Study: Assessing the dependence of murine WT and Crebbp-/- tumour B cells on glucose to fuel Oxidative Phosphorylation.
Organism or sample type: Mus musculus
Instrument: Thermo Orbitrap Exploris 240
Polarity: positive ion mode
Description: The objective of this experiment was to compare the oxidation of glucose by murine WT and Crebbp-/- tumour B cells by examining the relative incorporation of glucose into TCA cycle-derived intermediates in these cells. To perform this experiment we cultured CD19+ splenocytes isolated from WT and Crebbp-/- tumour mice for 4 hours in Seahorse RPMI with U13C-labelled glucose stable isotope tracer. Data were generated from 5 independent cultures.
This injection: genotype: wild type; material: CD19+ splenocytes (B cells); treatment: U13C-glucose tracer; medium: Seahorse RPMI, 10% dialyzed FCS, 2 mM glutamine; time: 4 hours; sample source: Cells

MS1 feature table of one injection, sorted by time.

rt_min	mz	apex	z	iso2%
7.41	325.143	6.9e4	-	-
7.41	711.568	5.9e4	-	-
7.41	697.602	5.9e4	2	-
7.41	315.123	5.8e4	-	-
7.41	252.036	5.7e4	-	-
7.41	229.085	5.6e4	-	-
7.41	645.055	5.6e4	-	-
7.41	366.133	5.5e4	-	-
7.41	492.238	4.7e4	-	-
7.43	213.095	7.7e5	-	-
7.43	164.143	4.9e5	-	-
7.43	143.049	4.5e5	-	-
7.43	215.094	4.3e5	1	-
7.43	712.154	3.6e5	-	-
7.43	751.096	3.3e5	1	28
7.43	213.092	2.7e5	-	-
7.43	769.121	1.7e5	-	-
7.43	329.005	1.3e5	-	-
7.43	507.110	1.3e5	-	-
7.43	637.072	1.2e5	2	-
7.43	224.128	1.1e5	-	-
7.43	206.102	1.1e5	-	-
7.43	370.234	1.0e5	-	-
7.43	245.150	9.5e4	-	-
7.43	288.144	9.3e4	-	-
7.43	898.093	8.7e4	-	-
7.43	167.048	8.4e4	-	-
7.43	565.188	8.2e4	-	-
7.43	823.115	7.3e4	-	-
7.43	258.153	7.0e4	-	-
7.43	520.088	6.6e4	-	-
7.43	405.190	6.4e4	-	-
7.43	262.144	6.3e4	-	-
7.43	688.589	6.3e4	-	-
7.43	836.583	6.1e4	-	-
7.43	479.115	5.7e4	-	-
7.43	257.080	5.3e4	-	-
7.43	240.123	5.0e4	-	-
7.43	830.629	4.9e4	-	-
7.43	763.085	4.9e4	-	-
7.43	197.154	4.5e4	-	-
7.45	587.139	4.1e5	-	-
7.45	518.093	3.6e5	-	-
7.45	699.579	1.4e5	2	-
7.45	114.055	1.0e5	-	-
7.45	824.595	1.0e5	2	-
7.45	632.124	8.8e4	-	-
7.45	457.532	8.6e4	-	-
7.45	835.584	6.8e4	-	-
7.45	520.039	6.4e4	-	-
7.45	514.276	5.9e4	-	-
7.45	174.112	5.0e4	-	-
7.46	774.080	1.5e5	-	-
7.46	585.555	1.3e5	1	-
7.46	212.052	1.2e5	-	-
7.46	710.570	1.1e5	-	-
7.46	387.036	1.0e5	-	-
7.46	714.150	8.8e4	-	-
7.46	270.010	8.7e4	-	-
7.46	400.029	8.6e4	-	-
7.46	182.084	7.6e4	-	-
7.46	394.189	6.1e4	-	-
7.46	104.107	5.7e4	-	-
7.46	253.041	5.6e4	-	-
7.46	688.622	5.4e4	-	-
7.46	149.060	5.0e4	-	-
7.46	139.050	4.5e4	-	-
7.46	271.227	4.5e4	-	-
7.46	421.200	4.4e4	-	-
7.48	523.048	5.8e5	1	-
7.48	261.120	4.4e5	-	-
7.48	336.088	1.3e5	-	-
7.48	126.025	1.1e5	-	-
7.48	837.169	1.0e5	-	-
7.48	713.157	8.5e4	-	-
7.48	879.619	5.7e4	-	-
7.48	816.113	5.6e4	-	-
7.49	156.077	6.3e5	-	-
7.49	734.136	2.7e5	1	19
7.49	413.998	1.5e5	-	-
7.49	212.139	1.2e5	-	-
7.49	330.010	7.0e4	-	-
7.49	225.148	4.4e4	-	-
7.51	398.033	6.2e5	1	-
7.51	859.151	2.8e5	1	33
7.51	628.592	1.9e5	-	-
7.51	362.084	1.3e5	-	-
7.51	469.198	1.3e5	-	-
7.51	132.073	1.1e5	-	-
7.51	198.124	1.0e5	-	-
7.51	545.030	7.0e4	-	-
7.51	136.087	6.8e4	-	-
7.51	204.995	6.7e4	-	-
7.51	284.107	6.2e4	-	-
7.51	259.107	6.0e4	-	-
7.51	211.169	5.9e4	-	-
7.51	795.059	5.7e4	-	-
7.51	162.076	5.1e4	-	-
7.51	106.075	4.6e4	-	-
7.51	249.123	4.5e4	-	-
